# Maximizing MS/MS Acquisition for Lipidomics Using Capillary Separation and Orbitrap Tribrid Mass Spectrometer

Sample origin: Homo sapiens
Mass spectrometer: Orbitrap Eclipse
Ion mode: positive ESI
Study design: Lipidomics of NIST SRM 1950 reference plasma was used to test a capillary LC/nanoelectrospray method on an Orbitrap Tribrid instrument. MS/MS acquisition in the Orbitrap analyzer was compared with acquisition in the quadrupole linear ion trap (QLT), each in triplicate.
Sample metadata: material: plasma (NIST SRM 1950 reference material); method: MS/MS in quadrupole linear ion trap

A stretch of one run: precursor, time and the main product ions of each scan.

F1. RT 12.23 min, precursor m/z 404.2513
'99.0150': 53,
'100.0941': 18,
'123.0710': 27,
'149.0280': 18,
'151.0781': 18,
'166.9570': 23,
'171.0230': 15,
'221.1010': 40,
'223.0710': 71,
'225.0391': 54,
'226.0850': 31,
'227.0850': 99,
'239.1520': 20,
'241.0881': 70,
'295.1220': 23,
'296.0640': 12,
'297.0940': 100,
'298.9861': 26,
'301.0730': 38,
'314.1400': 16,
'315.3080': 13,
'331.1770': 29

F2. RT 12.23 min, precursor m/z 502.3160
'88.0841': 100,
'89.0810': 21,
'119.0731': 12,
'120.1230': 5

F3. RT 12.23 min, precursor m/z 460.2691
'119.1170': 100,
'120.0500': 52,
'135.1380': 20,
'136.0420': 14,
'281.2201': 4,
'416.2470': 8

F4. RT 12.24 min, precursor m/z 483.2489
'69.0340': 100,
'119.0390': 19,
'123.1140': 7,
'135.0521': 6,
'214.8981': 6,
'216.1590': 5,
'349.1320': 5,
'412.3500': 5,
'465.1581': 6

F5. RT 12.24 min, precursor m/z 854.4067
'119.0980': 53,
'133.0140': 12,
'237.2531': 6,
'437.1950': 42,
'438.1620': 67,
'439.2250': 100,
'439.7130': 5,
'440.2021': 37,
'440.7220': 5

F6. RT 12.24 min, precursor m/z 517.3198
'102.1080': 100,
'119.0751': 19,
'120.0851': 8

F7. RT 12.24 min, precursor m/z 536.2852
'104.1270': 5,
'122.1261': 33,
'123.1240': 4,
'148.9991': 22,
'167.0270': 15,
'221.0910': 4,
'223.0440': 6,
'239.0800': 5,
'281.0510': 15,
'299.0770': 100,
'344.9110': 12,
'359.0630': 17,
'415.0171': 35,
'503.0410': 8

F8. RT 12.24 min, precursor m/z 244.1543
'55.0280': 92,
'72.9880': 23,
'83.0571': 100,
'84.8811': 13,
'95.0501': 4,
'111.9340': 10,
'129.8910': 6,
'131.9410': 7,
'144.0950': 5,
'158.0220': 4,
'159.9180': 27,
'162.0020': 4,
'169.9630': 5,
'188.0770': 9,
'213.9931': 5,
'216.0610': 13,
'226.0611': 6

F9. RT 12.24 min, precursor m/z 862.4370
'81.0070': 27,
'119.0550': 100,
'132.9671': 23,
'164.9650': 12,
'190.8341': 12,
'297.1490': 47,
'368.2901': 22,
'415.3320': 21,
'438.0770': 31,
'456.1400': 12,
'461.6931': 16,
'477.1060': 18,
'523.2770': 16,
'563.5360': 14,
'589.6771': 14,
'660.4550': 23,
'678.6300': 15,
'701.4170': 13,
'704.9720': 13,
'705.4630': 12,
'844.2420': 20,
'844.7720': 23

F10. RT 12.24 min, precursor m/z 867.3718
'119.0200': 6,
'336.6500': 5,
'421.1091': 5,
'437.1600': 37,
'437.4900': 15,
'438.1371': 54,
'439.1251': 31,
'453.1641': 46,
'454.2401': 91,
'455.2840': 100,
'540.1271': 5,
'564.3440': 4,
'567.3200': 4,
'585.1070': 4,
'640.0350': 10,
'768.9410': 5,
'809.3630': 8

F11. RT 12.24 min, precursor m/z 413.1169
'56.9260': 5,
'68.9480': 4,
'70.9960': 4,
'81.0400': 5,
'82.9280': 8,
'85.0090': 8,
'110.9850': 6,
'119.0660': 100,
'123.1340': 5,
'129.0570': 8,
'133.0550': 77,
'135.0240': 12,
'143.0130': 8,
'202.1520': 5,
'279.0181': 4,
'313.0620': 6,
'395.1651': 4

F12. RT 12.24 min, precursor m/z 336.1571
'56.9850': 8,
'57.9700': 5,
'111.0950': 7,
'112.1000': 6,
'114.9721': 7,
'123.0701': 19,
'124.0561': 34,
'136.0650': 100,
'137.0990': 5,
'149.0191': 11,
'162.0021': 5,
'187.0210': 7,
'192.2071': 5,
'202.1331': 9,
'238.2370': 5,
'242.0641': 6,
'262.0741': 6,
'273.0330': 5,
'276.2000': 6,
'295.1140': 20,
'318.0560': 8,
'319.2740': 5

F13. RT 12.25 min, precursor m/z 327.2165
'56.9670': 11,
'66.9970': 5,
'85.0320': 6,
'95.0760': 15,
'98.9591': 100,
'101.0420': 4,
'110.9850': 5,
'113.0781': 4,
'137.0330': 4,
'152.9700': 25,
'171.0720': 7,
'175.0880': 17,
'214.8770': 7,
'227.1920': 4,
'228.1810': 9,
'229.0940': 6,
'232.9060': 35,
'251.0410': 18,
'281.0510': 7,
'309.0461': 11

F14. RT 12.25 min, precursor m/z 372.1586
'56.9671': 24,
'73.0241': 64,
'74.0680': 15,
'91.1080': 58,
'92.0500': 21,
'101.0720': 51,
'102.1390': 15,
'111.0500': 68,
'112.0601': 18,
'123.1240': 16,
'129.0530': 91,
'129.9730': 22,
'147.1190': 43,
'148.0390': 19,
'149.0540': 21,
'176.2211': 26,
'269.8880': 17,
'285.0251': 27,
'286.0260': 100,
'300.0960': 13,
'301.8610': 14,
'355.9131': 32

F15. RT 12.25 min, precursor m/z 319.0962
'57.0161': 5,
'71.0860': 5,
'81.0180': 10,
'91.0280': 6,
'94.9961': 10,
'99.0990': 33,
'105.0080': 10,
'109.0670': 10,
'121.0530': 29,
'123.0820': 7,
'133.0610': 8,
'137.0870': 6,
'144.9351': 5,
'148.9641': 43,
'151.0521': 5,
'161.0031': 5,
'197.0620': 9,
'208.9431': 6,
'225.0380': 13,
'241.1520': 8,
'273.1131': 11,
'301.1811': 100

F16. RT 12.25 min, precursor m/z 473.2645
'57.9181': 7,
'88.1081': 100,
'95.0660': 8,
'99.0520': 6,
'102.1280': 19,
'119.0480': 58,
'123.0760': 17,
'126.9460': 8,
'133.1400': 10,
'134.9480': 7,
'142.0771': 10,
'216.0871': 14,
'234.0870': 10,
'258.1540': 11,
'280.0060': 7,
'319.0791': 7,
'371.3860': 9,
'401.2590': 9,
'419.2191': 7,
'426.2331': 8,
'436.3410': 13,
'454.3850': 18

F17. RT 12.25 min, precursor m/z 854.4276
'119.1100': 100,
'120.1491': 10,
'132.9440': 39,
'158.9600': 6,
'172.9160': 7,
'305.8390': 6,
'306.9260': 6,
'353.6990': 10,
'427.3360': 6,
'436.8490': 9,
'437.2350': 43,
'438.1911': 28,
'438.5190': 8,
'439.2760': 45,
'440.1771': 37,
'441.0260': 29,
'453.0601': 6,
'703.3970': 6,
'716.0060': 7,
'735.5770': 11,
'795.5811': 7,
'837.4940': 6

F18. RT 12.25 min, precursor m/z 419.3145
'57.0410': 15,
'71.0630': 23,
'85.0351': 11,
'95.0210': 9,
'99.0840': 11,
'102.0940': 9,
'109.1070': 8,
'119.0371': 11,
'120.9290': 20,
'148.9531': 23,
'150.0661': 12,
'153.0140': 14,
'171.0800': 100,
'172.1640': 37,
'184.0920': 11,
'275.2860': 9,
'287.2650': 51,
'346.9760': 9,
'361.1731': 15,
'385.1450': 13,
'396.1591': 9,
'403.1720': 18

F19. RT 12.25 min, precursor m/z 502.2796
'69.9981': 12,
'71.0961': 4,
'119.0741': 100,
'120.1500': 41,
'135.0630': 18,
'136.0800': 10,
'299.0110': 11,
'416.1430': 14

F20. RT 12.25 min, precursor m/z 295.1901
'56.9981': 9,
'73.0750': 14,
'91.1070': 14,
'97.0360': 10,
'107.0950': 4,
'127.0790': 4,
'133.0421': 100,
'150.9920': 7,
'221.0930': 5,
'225.0170': 62,
'227.0141': 11

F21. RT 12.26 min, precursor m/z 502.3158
'71.9670': 4,
'88.1210': 100,
'89.1240': 29,
'119.0760': 28,
'120.1390': 5

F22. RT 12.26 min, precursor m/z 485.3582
'69.1020': 12,
'70.0190': 8,
'86.0800': 6,
'89.0970': 11,
'102.0940': 89,
'105.0080': 7,
'119.0901': 11,
'120.0960': 6,
'123.1030': 30,
'133.0471': 21,
'165.0760': 7,
'184.0990': 100,
'202.1370': 53,
'216.0911': 7,
'239.1901': 8,
'284.1030': 9,
'285.2560': 22,
'302.2460': 24,
'377.6610': 8,
'385.2130': 38,
'413.0080': 6,
'467.2420': 14

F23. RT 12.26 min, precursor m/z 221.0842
'72.9700': 13,
'75.0420': 5,
'91.0900': 13,
'93.0210': 8,
'121.1010': 5,
'148.9191': 100,
'177.0370': 6,
'180.9850': 4

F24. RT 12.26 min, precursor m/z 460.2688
'72.9550': 11,
'91.0270': 12,
'119.0920': 15,
'120.1150': 8,
'149.0421': 12,
'167.0160': 11,
'225.1031': 4,
'341.0171': 20,
'343.0471': 4,
'358.9310': 100,
'429.1281': 33

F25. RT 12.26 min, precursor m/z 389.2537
'57.0510': 19,
'84.0860': 17,
'84.9050': 20,
'102.1270': 60,
'123.0380': 62,
'129.0300': 27,
'143.0580': 26,
'146.9530': 17,
'184.0780': 46,
'193.1431': 30,
'202.1261': 100,
'216.0790': 53,
'226.9900': 23,
'245.1921': 14,
'250.0051': 17,
'284.8370': 19,
'285.2410': 18,
'317.7730': 19,
'329.1180': 17,
'332.0810': 15,
'333.3420': 48,
'371.2831': 22

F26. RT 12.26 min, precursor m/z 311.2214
'56.9530': 10,
'68.9990': 4,
'72.9881': 20,
'83.0690': 5,
'84.9731': 6,
'91.0561': 20,
'95.0721': 6,
'96.9920': 4,
'109.0630': 5,
'121.1271': 4,
'123.0941': 5,
'133.1320': 5,
'161.0470': 6,
'163.0320': 6,
'208.9601': 9,
'221.0520': 78,
'225.0520': 36,
'227.0080': 5,
'237.0701': 5,
'239.0081': 100,
'264.9521': 5,
'293.2360': 6

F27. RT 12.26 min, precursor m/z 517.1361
'86.0680': 8,
'103.0841': 100,
'119.0861': 68,
'120.1420': 26,
'134.9610': 12,
'136.0380': 6,
'202.1931': 10,
'216.0461': 8,
'221.0860': 9,
'225.0580': 9,
'227.0120': 5,
'239.1111': 8,
'282.0670': 4,
'284.1830': 5,
'284.8240': 10,
'294.9820': 4,
'384.9580': 7,
'416.2440': 14,
'450.3470': 6,
'468.9951': 9,
'471.1760': 11

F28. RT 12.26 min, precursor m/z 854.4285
'81.0620': 5,
'119.0291': 53,
'133.0200': 20,
'237.2161': 6,
'437.0520': 37,
'438.1461': 96,
'438.7810': 5,
'439.2520': 100,
'440.2130': 53,
'440.7001': 5,
'837.3871': 4

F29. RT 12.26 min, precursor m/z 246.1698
'54.9700': 22,
'69.0201': 40,
'73.0630': 9,
'81.0480': 10,
'83.0741': 15,
'94.0221': 16,
'94.9211': 14,
'99.0341': 18,
'109.1341': 22,
'111.1200': 33,
'115.0690': 100,
'119.0890': 11,
'123.0971': 14,
'145.0810': 9,
'146.0520': 11,
'151.0000': 12,
'159.8900': 14,
'161.8780': 33,
'169.0701': 11,
'190.1290': 28,
'204.0350': 25,
'228.1351': 12

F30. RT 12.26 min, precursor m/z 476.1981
'101.9950': 29,
'123.1671': 53,
'149.0010': 32,
'184.1100': 42,
'202.1640': 100,
'221.0151': 28,
'221.9680': 24,
'223.0520': 27,
'225.0880': 49,
'225.9130': 37,
'227.0000': 39,
'240.1360': 62,
'241.1020': 25,
'242.2061': 27,
'264.7060': 33,
'284.8440': 36,
'296.9101': 34,
'297.8720': 29,
'301.9881': 31,
'334.7480': 38,
'379.3661': 24,
'385.4401': 29

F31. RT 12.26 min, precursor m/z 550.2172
'118.9651': 35,
'149.0410': 37,
'221.1150': 60,
'221.9730': 78,
'223.0731': 83,
'223.9940': 44,
'225.0710': 53,
'226.0440': 43,
'227.1420': 48,
'238.9931': 100,
'239.9030': 43,
'241.2230': 51,
'242.0560': 46,
'298.0531': 37,
'299.0910': 26,
'300.1861': 66,
'302.1850': 55,
'316.3590': 26,
'369.9710': 50,
'371.0320': 28,
'372.0150': 56,
'437.0370': 28

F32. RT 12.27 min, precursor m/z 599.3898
'84.0720': 12,
'95.0111': 13,
'102.0271': 23,
'123.1280': 44,
'133.0341': 24,
'166.1720': 9,
'168.0001': 10,
'184.0880': 100,
'185.1660': 11,
'202.0740': 11,
'216.1550': 78,
'226.8901': 12,
'245.0050': 12,
'298.1270': 78,
'324.3220': 11,
'376.8311': 10,
'385.1480': 62,
'437.2340': 69,
'467.3220': 13,
'499.3200': 21,
'539.4330': 10,
'581.0690': 13

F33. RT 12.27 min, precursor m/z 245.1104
'54.9190': 25,
'80.9760': 13,
'83.0560': 23,
'98.9980': 24,
'107.0511': 10,
'115.1070': 9,
'133.0891': 17,
'143.1011': 11,
'144.9610': 31,
'147.1550': 9,
'156.9711': 17,
'160.9061': 32,
'162.9720': 34,
'171.0980': 24,
'185.1550': 10,
'189.0510': 100,
'199.1190': 14,
'202.1280': 11,
'203.0721': 11,
'204.1890': 31,
'216.9740': 24,
'227.1880': 12

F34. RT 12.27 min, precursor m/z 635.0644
'61.9470': 38,
'84.1060': 24,
'106.9701': 25,
'121.0020': 22,
'164.8741': 36,
'221.0730': 49,
'302.1190': 21,
'369.8860': 23,
'383.3300': 31,
'388.9541': 29,
'412.1320': 46,
'412.8961': 23,
'419.2460': 21,
'437.1671': 46,
'453.2531': 40,
'468.7121': 21,
'479.3750': 25,
'501.1291': 27,
'540.9500': 30,
'574.9110': 28,
'617.1040': 100,
'626.2910': 50

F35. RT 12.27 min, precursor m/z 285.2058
'54.9340': 26,
'57.0270': 18,
'68.9480': 46,
'85.0330': 14,
'95.0330': 17,
'99.0120': 72,
'109.0370': 23,
'111.0870': 43,
'121.0921': 17,
'135.0040': 32,
'136.0230': 21,
'145.0220': 20,
'160.8981': 16,
'163.0330': 15,
'173.8670': 14,
'200.9610': 50,
'202.0591': 100,
'213.1080': 13,
'226.0951': 13,
'226.9580': 20,
'241.2400': 21,
'269.1570': 57

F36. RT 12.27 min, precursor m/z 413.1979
'57.0490': 5,
'69.0180': 5,
'71.0820': 5,
'80.9951': 4,
'82.9550': 4,
'85.0340': 6,
'100.9580': 4,
'107.0280': 6,
'111.0700': 5,
'119.1090': 100,
'128.9640': 9,
'133.1480': 71,
'134.9070': 20,
'279.1490': 7,
'413.2030': 43

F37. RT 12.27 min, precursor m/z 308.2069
'54.9160': 5,
'56.9520': 23,
'58.9491': 100,
'68.9501': 8,
'80.9630': 10,
'83.0630': 13,
'85.0470': 11,
'101.0170': 5,
'107.0990': 12,
'109.1330': 5,
'111.0861': 7,
'117.0430': 7,
'122.9761': 32,
'124.9550': 5,
'133.0621': 15,
'135.0700': 19,
'144.9401': 6,
'151.1120': 5,
'179.0700': 5,
'249.0840': 9,
'273.1720': 6,
'291.1581': 12

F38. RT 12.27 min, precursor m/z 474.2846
'58.9751': 8,
'59.9701': 67,
'119.0360': 100,
'133.0220': 5,
'135.0661': 17,
'281.1190': 4,
'415.2090': 8

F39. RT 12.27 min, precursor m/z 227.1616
'55.0111': 100,
'56.9721': 6,
'69.0880': 6,
'73.0171': 18,
'83.0301': 55,
'109.0640': 5,
'121.0961': 6,
'122.9790': 4,
'141.0660': 5,
'209.1250': 12

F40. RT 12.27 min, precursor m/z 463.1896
'72.9781': 13,
'91.0690': 10,
'119.0701': 14,
'121.0620': 6,
'132.9871': 6,
'140.9440': 5,
'149.0170': 14,
'166.9290': 12,
'223.1131': 4,
'225.0700': 7,
'229.1830': 6,
'299.0610': 5,
'329.1080': 9,
'341.1740': 8,
'341.8750': 11,
'342.1880': 10,
'358.8610': 17,
'359.2361': 19,
'360.0110': 100,
'407.0520': 11,
'430.1370': 39,
'446.1170': 8

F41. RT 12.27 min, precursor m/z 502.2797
'88.0741': 100,
'89.1251': 29,
'90.1171': 53,
'119.1190': 24,
'120.0311': 7

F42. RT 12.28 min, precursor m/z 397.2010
'54.9790': 19,
'57.0370': 44,
'71.0861': 21,
'81.0220': 8,
'83.0400': 27,
'85.0660': 15,
'101.0390': 27,
'111.0100': 16,
'119.0711': 100,
'120.0441': 45,
'121.1551': 15,
'123.1010': 22,
'124.9900': 9,
'129.1021': 19,
'132.9850': 9,
'143.0800': 26,
'146.9421': 8,
'199.0110': 57,
'202.1790': 20,
'213.0840': 38,
'255.0860': 8,
'299.1020': 24

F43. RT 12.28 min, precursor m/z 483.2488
'68.9891': 100,
'69.9540': 33,
'81.0240': 25,
'84.0550': 25,
'89.0270': 32,
'100.0981': 23,
'102.0750': 50,
'119.1450': 23,
'123.0790': 80,
'133.0831': 22,
'184.0311': 16,
'202.1241': 71,
'216.1290': 64,
'234.1351': 17,
'284.2380': 23,
'284.7110': 22,
'285.1600': 33,
'334.9390': 17,
'335.2581': 22,
'412.7810': 47,
'450.7710': 21,
'467.3480': 16

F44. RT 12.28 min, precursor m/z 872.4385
'119.1070': 100,
'135.0610': 7,
'415.0740': 11,
'437.2731': 10,
'440.2161': 20,
'455.5051': 4,
'456.9810': 8,
'457.4140': 6,
'496.4321': 4,
'516.7650': 4,
'696.8760': 6,
'755.2930': 5

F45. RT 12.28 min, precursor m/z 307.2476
'56.9800': 36,
'58.9380': 95,
'69.0670': 16,
'81.0310': 28,
'84.9450': 15,
'95.0730': 20,
'109.1270': 18,
'111.0200': 13,
'121.0400': 100,
'123.1580': 31,
'133.0550': 15,
'135.0910': 32,
'137.1020': 25,
'148.9900': 24,
'151.1411': 13,
'191.1590': 12,
'212.9490': 44,
'247.2170': 20,
'251.2011': 15,
'261.2010': 18,
'271.1270': 20,
'289.2600': 30

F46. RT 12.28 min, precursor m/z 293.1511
'57.0010': 23,
'101.0471': 8,
'122.9961': 5,
'156.9881': 4,
'161.0660': 35,
'165.0860': 17,
'171.0800': 50,
'175.0251': 8,
'179.0461': 6,
'193.1520': 4,
'203.0930': 33,
'221.1580': 100,
'236.1600': 5,
'238.1410': 4,
'277.1710': 5

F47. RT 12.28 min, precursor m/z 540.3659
'86.0550': 5,
'100.0151': 7,
'104.1120': 38,
'119.0631': 6,
'123.0820': 14,
'126.1541': 10,
'184.0930': 100,
'197.1321': 6,
'215.9740': 12,
'239.2570': 5,
'288.9801': 5,
'301.0600': 17,
'302.0980': 4,
'313.2770': 5,
'324.3500': 5,
'326.3961': 8,
'416.1671': 16,
'522.1960': 9,
'522.5040': 7

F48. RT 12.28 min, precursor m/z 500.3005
'73.9780': 4,
'86.0090': 100,
'87.0640': 22,
'102.0340': 10,
'103.1171': 4,
'119.0891': 11,
'148.8561': 6,
'153.9491': 4,
'197.1370': 4,
'210.0730': 4,
'252.9850': 4,
'311.2370': 4,
'335.0710': 5,
'483.3411': 6

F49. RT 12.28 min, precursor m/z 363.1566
'56.9270': 33,
'57.9320': 9,
'88.0881': 100,
'100.0141': 8,
'121.0620': 8,
'122.9800': 12,
'149.0460': 45,
'150.0370': 28,
'150.8971': 11,
'223.0350': 7,
'245.1110': 7,
'250.8221': 8,
'251.9331': 15,
'258.1450': 8,
'262.3090': 10,
'262.8960': 12,
'286.0620': 7,
'304.3040': 7,
'329.1100': 9,
'336.2820': 7,
'339.2010': 7,
'346.2330': 9

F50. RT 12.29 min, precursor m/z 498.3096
'83.0200': 30,
'84.0920': 76,
'89.1031': 48,
'101.9981': 41,
'119.0271': 14,
'123.1211': 52,
'133.1690': 27,
'202.1101': 35,
'234.1221': 15,
'260.0741': 23,
'283.2610': 35,
'284.7861': 20,
'285.2710': 20,
'334.7840': 19,
'356.7350': 14,
'378.8311': 17,
'421.2400': 16,
'427.1771': 16,
'451.1750': 35,
'452.2021': 100,
'464.9451': 15,
'480.3051': 22

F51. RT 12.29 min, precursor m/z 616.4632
'70.0101': 11,
'70.9880': 18,
'73.9991': 10,
'89.0750': 53,
'98.9671': 13,
'102.0350': 11,
'117.0621': 25,
'119.1020': 100,
'123.0561': 13,
'132.9920': 68,
'135.1690': 11,
'175.1110': 22,
'177.1740': 37,
'201.0401': 29,
'202.1331': 43,
'235.1531': 10,
'285.1371': 22,
'317.0580': 10,
'338.1040': 11,
'383.2251': 12,
'544.9200': 19,
'570.0721': 11

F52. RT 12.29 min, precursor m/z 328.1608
'56.9930': 11,
'73.0510': 7,
'80.9250': 10,
'84.0960': 9,
'85.0720': 7,
'90.9680': 10,
'95.1050': 6,
'98.9321': 25,
'102.0861': 7,
'111.0001': 6,
'123.0810': 10,
'143.0371': 5,
'202.0720': 11,
'216.2580': 6,
'221.0340': 62,
'225.0121': 30,
'239.0990': 100,
'268.2740': 7,
'275.1880': 6,
'282.2721': 5,
'309.9860': 6,
'311.1880': 5

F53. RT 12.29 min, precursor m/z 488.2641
'74.1071': 100,
'119.1161': 73,
'135.0840': 15,
'415.2500': 5

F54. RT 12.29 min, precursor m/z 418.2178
'119.0810': 100,
'120.0881': 98,
'121.0881': 32,
'122.0540': 5

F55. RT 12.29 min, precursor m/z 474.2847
'59.9801': 50,
'61.0300': 9,
'119.1001': 100,
'120.0760': 21,
'133.0541': 5,
'135.0591': 12,
'136.0710': 5,
'416.1790': 8

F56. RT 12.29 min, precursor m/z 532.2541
'74.0431': 6,
'118.1050': 59,
'119.0910': 100,
'123.1350': 5,
'135.0330': 6

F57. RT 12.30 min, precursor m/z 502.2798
'72.0690': 4,
'88.0061': 100,
'89.0540': 36,
'90.0520': 58,
'119.0721': 29,
'120.1091': 8,
'135.1060': 5

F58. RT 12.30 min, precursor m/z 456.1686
'71.0360': 45,
'84.0851': 25,
'86.0701': 41,
'89.1000': 100,
'102.0721': 33,
'102.9550': 24,
'117.0271': 28,
'119.0270': 29,
'123.1000': 74,
'133.1160': 60,
'160.0270': 36,
'184.2321': 29,
'202.1401': 21,
'240.9611': 21,
'302.0610': 20,
'303.0710': 29,
'306.1801': 26,
'341.1541': 22,
'356.1540': 53,
'403.3590': 83,
'421.3801': 36,
'438.1350': 28

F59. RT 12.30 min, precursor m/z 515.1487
'83.0850': 6,
'100.0851': 100,
'101.1140': 31,
'119.0780': 56,
'120.1320': 9,
'120.9800': 7,
'135.0570': 5,
'416.2280': 4,
'421.1331': 5

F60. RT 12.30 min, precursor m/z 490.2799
'73.9960': 63,
'76.0340': 15,
'99.1270': 4,
'102.1100': 6,
'119.1311': 100,
'120.0731': 34,
'121.0360': 7,
'133.0871': 6,
'135.0981': 17,
'136.1100': 8

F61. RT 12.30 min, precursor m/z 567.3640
'84.1020': 18,
'119.0941': 28,
'123.0830': 24,
'135.0440': 15,
'153.0710': 46,
'184.1931': 18,
'197.0411': 16,
'202.0700': 41,
'284.3370': 38,
'311.2330': 14,
'393.3750': 21,
'397.1960': 18,
'426.4401': 18,
'447.1930': 14,
'485.2380': 100,
'520.9791': 14,
'521.3960': 14,
'526.1790': 24,
'526.5681': 52,
'532.6260': 13,
'540.8080': 16,
'549.2350': 27

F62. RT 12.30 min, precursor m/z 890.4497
'108.0481': 5,
'119.0420': 100,
'129.1670': 6,
'195.0570': 5,
'210.8940': 9,
'216.9340': 5,
'258.0110': 8,
'265.2610': 6,
'355.0930': 8,
'363.1330': 7,
'380.8630': 6,
'415.1030': 14,
'427.2271': 8,
'436.9930': 26,
'441.3071': 7,
'462.8241': 8,
'517.9651': 6,
'569.0610': 8,
'629.4960': 6,
'651.5390': 9,
'774.9440': 8,
'872.4010': 9

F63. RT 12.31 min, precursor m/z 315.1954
'54.9551': 32,
'56.9351': 36,
'69.0050': 22,
'70.9910': 21,
'81.0621': 43,
'91.1151': 90,
'92.0890': 45,
'93.0130': 30,
'95.0380': 22,
'97.0410': 28,
'111.0790': 21,
'121.1380': 46,
'139.1561': 82,
'149.0741': 100,
'149.9590': 22,
'150.9520': 25,
'185.0460': 28,
'187.1071': 86,
'203.1340': 67,
'226.1050': 41,
'227.0770': 28,
'297.2550': 18
